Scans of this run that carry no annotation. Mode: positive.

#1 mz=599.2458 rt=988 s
- 580.5315		0.44
- 579.4565		1.00
- 555.1743		0.19
- 551.4801		0.13
- 537.5532		0.14
- 511.2161		0.18
- 481.1156		0.14
- 449.1103		0.16
- 371.1341		0.19
- 352.1781		0.12
- 343.2407		0.12
- 319.3293		0.13
- 313.1834		0.33
- 247.2343		0.22

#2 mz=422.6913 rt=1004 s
- 351.2907		0.05
- 350.2951		0.12
- 338.2407		0.03
- 337.2455		0.33
- 336.2430		1.00
- 323.1950		0.05
- 322.2339		0.10
- 296.2225		0.03
- 195.0620		0.04
- 148.1058		0.11
- 134.0794		0.25

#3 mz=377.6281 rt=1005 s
- 308.1912		0.08
- 307.1873		0.20
- 297.1811		0.12
- 294.1759		0.19
- 293.1796		1.00
- 283.2104		0.17
- 269.1891		0.10
- 253.1713		0.25
- 252.1469		0.15
- 251.1462		0.40
- 223.1725		0.08
- 213.0794		0.11
- 197.0934		0.09
- 183.0771		0.14

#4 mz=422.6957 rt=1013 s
- 377.1664		0.05
- 351.2093		0.07
- 350.3156		0.10
- 337.2170		0.25
- 336.2443		1.00
- 323.2076		0.02
- 322.2486		0.08
- 195.0820		0.04
- 162.1119		0.03
- 149.0499		0.02
- 148.1352		0.13
- 134.1329		0.08
- 120.0430		0.02

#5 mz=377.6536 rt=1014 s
- 308.1689		0.11
- 307.2021		0.28
- 297.2198		0.15
- 294.1659		0.28
- 293.1807		1.00
- 283.2246		0.17
- 269.2512		0.11
- 253.1616		0.24
- 252.1837		0.17
- 251.1166		0.54
- 225.0937		0.09
- 211.0166		0.09
- 195.0758		0.10
- 183.1225		0.18

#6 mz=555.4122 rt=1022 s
- 553.4904		0.16
- 539.1636		0.15
- 538.3193		0.23
- 536.4404		0.16
- 513.1193		0.15
- 512.2939		0.17
- 511.1245		0.48
- 510.4616		0.31
- 423.1470		0.15
- 371.2210		1.00
- 327.0834		0.81
- 311.3089		0.27
- 298.1171		0.16
- 283.1927		0.26

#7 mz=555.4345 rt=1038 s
- 539.3737		0.49
- 538.4991		0.63
- 537.3190		0.48
- 511.3558		0.39
- 511.1418		1.00
- 493.0650		0.31
- 480.2407		0.26
- 467.1164		0.26
- 423.3623		0.46
- 397.2408		0.30
- 371.2224		0.63
- 327.2252		0.74
- 311.2918		0.26
- 279.2137		0.27

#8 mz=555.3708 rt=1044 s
- 539.0439		0.36
- 538.4738		0.29
- 538.1490		0.22
- 536.3836		0.25
- 521.3315		0.26
- 511.1788		0.70
- 510.3968		0.24
- 497.1114		0.21
- 476.4280		0.26
- 371.2277		1.00
- 335.0218		0.24
- 327.1954		0.74
- 294.1468		0.21
- 221.1244		0.39

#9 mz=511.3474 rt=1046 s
- 495.3791		0.27
- 494.9571		0.25
- 493.3321		0.22
- 467.2452		0.29
- 464.8340		0.30
- 455.2346		0.17
- 454.3388		0.18
- 405.2947		0.19
- 327.1763		0.84
- 296.1785		0.19
- 284.1437		0.27
- 283.1092		1.00
- 256.1336		0.20
- 227.0533		0.20

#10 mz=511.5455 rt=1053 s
- 494.1781		0.20
- 493.3988		0.26
- 493.2082		0.29
- 492.3911		0.23
- 467.2159		0.43
- 465.3339		0.24
- 444.8298		0.43
- 379.1233		0.22
- 361.0569		0.23
- 327.1621		1.00
- 284.1522		0.18
- 283.1046		0.99
- 256.1801		0.54
- 177.0172		0.31

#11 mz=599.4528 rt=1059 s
- 597.6168		0.45
- 589.1184		0.62
- 581.5472		0.34
- 580.4902		0.80
- 556.2114		1.00
- 555.3062		0.72
- 551.7380		0.37
- 512.1781		0.31
- 468.2537		0.48
- 448.3031		0.36
- 428.4896		0.31
- 371.0751		0.33
- 303.1781		0.30
- 263.2249		0.30

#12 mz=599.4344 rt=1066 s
- 581.1130		0.77
- 580.5657		0.75
- 580.4042		0.80
- 580.1774		0.81
- 555.2026		1.00
- 543.5531		0.57
- 515.9595		0.89
- 421.4907		0.74
- 408.0845		0.71
- 402.0844		0.56
- 371.2052		0.81
- 355.1445		0.68
- 186.9594		0.56
- 177.0100		0.60

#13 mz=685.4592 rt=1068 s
- 683.4938		0.05
- 668.3423		0.06
- 666.3200		0.05
- 640.3094		0.08
- 640.1091		0.05
- 464.5534		0.05
- 431.0002		0.14
- 430.0044		0.48
- 429.0218		1.00
- 374.6982		0.05
- 358.9206		0.07
- 356.0638		0.05
- 355.0411		0.20
- 269.0018		0.06

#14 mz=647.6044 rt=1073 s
- 592.3593		0.22
- 591.3429		0.52
- 535.2548		0.08
- 479.2130		0.05
- 442.3156		0.29
- 441.2593		1.00
- 423.1721		0.08
- 386.2168		0.14
- 385.2129		0.43
- 347.1464		0.20
- 330.1523		0.05
- 329.1325		0.17
- 291.1191		0.17
- 235.0245		0.17

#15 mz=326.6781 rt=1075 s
- 311.0530		0.04
- 310.1971		0.14
- 306.9694		0.05
- 306.1780		0.13
- 304.0527		0.04
- 302.9280		0.09
- 291.9619		0.07
- 281.3366		0.07
- 253.2093		0.05
- 242.1977		0.04
- 236.9283		0.06
- 196.9818		0.09
- 187.1822		0.14
- 186.1997		1.00

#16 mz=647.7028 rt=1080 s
- 592.3584		0.21
- 591.2898		0.40
- 535.2740		0.09
- 442.2333		0.26
- 441.2400		1.00
- 423.1529		0.06
- 386.1895		0.10
- 385.2107		0.28
- 347.1736		0.19
- 330.0975		0.04
- 329.1289		0.20
- 291.1013		0.20
- 273.0632		0.08
- 235.0591		0.12

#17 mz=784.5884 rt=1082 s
- 774.8345		0.77
- 765.1159		0.53
- 737.6533		0.68
- 736.3344		1.00
- 722.1479		0.61
- 709.1640		0.64
- 656.2411		0.90
- 610.9617		0.56
- 603.8347		0.77
- 603.1111		0.68
- 561.1154		0.70
- 460.8393		0.64
- 323.1543		0.59
- 233.1511		0.61

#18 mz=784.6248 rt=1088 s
- 783.0652		0.53
- 765.4478		0.86
- 749.0218		0.53
- 738.4628		0.82
- 709.4847		0.99
- 703.6469		0.95
- 691.8347		0.56
- 644.4905		1.00
- 599.3676		0.52
- 521.5021		0.93
- 502.2201		0.69
- 469.9295		0.51
- 468.9598		0.51
- 436.3346		0.56

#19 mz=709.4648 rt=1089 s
- 707.5310		0.13
- 695.3264		0.58
- 694.3081		0.29
- 693.2557		1.00
- 692.9800		0.10
- 692.4683		0.17
- 691.3163		0.09
- 687.9879		0.10
- 664.3683		0.10
- 663.4136		0.17
- 655.3105		0.11
- 653.1600		0.23
- 607.2742		0.08
- 487.0235		0.08

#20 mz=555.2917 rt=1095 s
- 545.0944		0.45
- 539.1553		0.52
- 537.0476		0.47
- 534.9285		0.50
- 532.4274		0.50
- 528.4313		0.39
- 527.6840		0.43
- 511.1828		0.42
- 494.0843		0.42
- 470.3355		0.86
- 455.1544		1.00
- 397.2519		0.40
- 371.1650		0.58
- 331.8970		0.52

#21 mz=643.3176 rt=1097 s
- 625.4186		1.00
- 623.2162		0.40
- 622.9913		0.38
- 618.7433		0.37
- 613.5850		0.42
- 610.8970		0.33
- 605.0228		0.63
- 599.1467		0.31
- 581.2402		0.64
- 557.6156		0.36
- 529.3361		0.33
- 467.1187		0.57
- 361.3345		0.31
- 291.9595		0.42

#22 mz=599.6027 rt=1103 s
- 577.9725		0.30
- 576.5343		0.45
- 555.2162		1.00
- 554.0533		0.35
- 537.8163		0.50
- 537.1799		0.32
- 527.8055		0.24
- 517.5110		0.29
- 501.5437		0.30
- 428.0220		0.23
- 412.0531		0.29
- 405.2047		0.30
- 391.1898		0.40
- 279.2094		0.23

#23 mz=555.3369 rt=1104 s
- 539.0221		0.45
- 537.1891		0.57
- 536.5132		0.24
- 529.8998		0.31
- 511.2032		0.34
- 496.0361		0.23
- 495.7045		0.25
- 494.4186		0.28
- 491.1089		0.27
- 467.2013		0.24
- 455.1927		1.00
- 454.6607		0.37
- 404.9997		0.36
- 318.1168		0.25

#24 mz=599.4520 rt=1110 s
- 594.4908		0.46
- 569.0243		0.45
- 563.0835		0.40
- 555.2379		1.00
- 548.2410		0.37
- 537.1848		0.46
- 529.4922		0.54
- 518.2171		0.66
- 506.0170		0.75
- 501.2778		0.71
- 499.2004		0.50
- 452.2721		0.59
- 286.8968		0.46
- 273.8032		0.88

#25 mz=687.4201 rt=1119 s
- 685.1473		0.33
- 682.1472		0.22
- 677.6074		0.22
- 669.6609		0.22
- 662.5858		0.26
- 657.9281		0.37
- 643.3267		1.00
- 641.3989		0.33
- 607.7744		0.25
- 599.3962		0.21
- 595.8938		0.24
- 568.9594		0.25
- 511.4280		0.21
- 463.2095		0.25

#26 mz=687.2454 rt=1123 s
- 669.4169		0.71
- 668.8682		0.27
- 668.2903		0.36
- 668.0059		0.47
- 645.2913		0.26
- 644.2491		0.30
- 640.7776		0.29
- 640.3028		0.31
- 640.0681		1.00
- 595.8696		0.38
- 593.8970		0.26
- 586.2233		0.30
- 537.0992		0.63
- 214.9907		0.29

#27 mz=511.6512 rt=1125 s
- 501.1785		0.66
- 498.1665		0.81
- 493.9432		0.63
- 492.7586		0.47
- 488.6630		0.39
- 483.1469		0.41
- 469.8656		0.47
- 451.2718		0.59
- 437.6676		0.55
- 433.1803		0.51
- 403.4283		1.00
- 396.0222		0.40
- 356.0219		0.49
- 343.0844		0.71

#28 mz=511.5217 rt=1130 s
- 507.5956		0.57
- 500.9993		0.67
- 498.1193		0.49
- 495.0890		0.71
- 493.4766		0.50
- 492.0667		1.00
- 490.5974		0.87
- 487.5579		1.00
- 485.3281		0.66
- 469.0320		0.67
- 466.1200		0.65
- 453.0267		0.54
- 452.1482		0.54
- 434.1649		0.67

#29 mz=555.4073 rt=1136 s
- 552.7136		0.42
- 530.3683		0.55
- 524.8344		0.42
- 511.2543		1.00
- 509.2093		0.45
- 503.1166		0.48
- 501.0752		0.67
- 456.1425		0.53
- 455.2189		0.96
- 439.1469		0.49
- 423.1551		0.48
- 410.3654		0.56
- 363.8589		0.49
- 232.9749		0.48

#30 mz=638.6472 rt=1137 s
- 630.1782		0.03
- 623.2424		0.13
- 622.2512		0.23
- 621.2903		1.00
- 620.9585		0.22
- 620.5910		0.05
- 619.9905		0.04
- 597.4287		0.03
- 578.1770		0.04
- 565.7228		0.05
- 539.2199		0.03
- 538.4020		0.03
- 259.1778		0.02
- 196.0529		0.04

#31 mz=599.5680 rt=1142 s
- 578.5173		0.76
- 576.4902		0.60
- 575.2733		0.53
- 571.5764		0.97
- 556.0536		0.71
- 555.1591		0.77
- 552.8740		0.95
- 551.7743		1.00
- 543.2725		0.52
- 537.2408		0.53
- 522.9345		0.54
- 503.4283		0.54
- 501.0421		0.60
- 422.9908		0.77

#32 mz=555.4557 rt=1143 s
- 544.9592		1.00
- 528.1782		0.40
- 524.8344		0.52
- 514.9288		0.31
- 511.9267		0.09
- 491.4913		0.67
- 467.3396		0.17
- 425.0651		0.08

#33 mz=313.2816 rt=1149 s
- 257.2628		0.98
- 257.0577		0.47
- 256.2104		0.25
- 240.2725		0.30
- 238.1465		0.46
- 237.1148		0.26
- 229.0531		0.43
- 219.1784		1.00
- 171.0220		0.52
- 140.9690		0.25
- 137.0715		0.32
- 134.9892		0.23
- 109.0529		0.86
- 103.0466		0.76

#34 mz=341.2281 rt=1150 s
- 333.1323		0.70
- 297.0862		0.23
- 283.8030		0.24
- 266.3031		0.22
- 265.0851		0.26
- 203.0825		0.52
- 202.0842		0.33
- 165.1781		0.21
- 164.1779		0.39
- 137.0833		0.18
- 123.1075		0.40
- 122.0211		0.21
- 109.0574		1.00
- 103.0531		0.36

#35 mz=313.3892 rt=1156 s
- 296.9759		0.57
- 296.2402		0.20
- 295.1461		0.29
- 285.2095		1.00
- 280.3032		0.19
- 258.2405		0.22
- 257.2095		0.38
- 240.2094		0.44
- 218.9905		0.25
- 183.0843		0.46
- 179.0747		0.38
- 137.0218		0.51
- 123.1236		0.36
- 108.9588		0.41

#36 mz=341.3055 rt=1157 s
- 338.1767		0.18
- 321.3763		0.20
- 321.1785		0.39
- 295.0530		0.29
- 285.3031		0.69
- 283.3043		0.51
- 257.0842		0.36
- 247.1779		0.34
- 245.1469		1.00
- 193.0555		0.39
- 172.9893		0.28
- 145.1469		0.35
- 137.1168		0.96
- 111.0689		0.42

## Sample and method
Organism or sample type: Fungi
MS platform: amaZon X
Preparation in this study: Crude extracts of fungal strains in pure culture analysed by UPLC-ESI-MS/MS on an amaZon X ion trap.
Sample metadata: material: crude extract of pure fungal culture; method: UPLC-ESI-MS/MS, amaZon X; setting: root endosphere isolate
Project: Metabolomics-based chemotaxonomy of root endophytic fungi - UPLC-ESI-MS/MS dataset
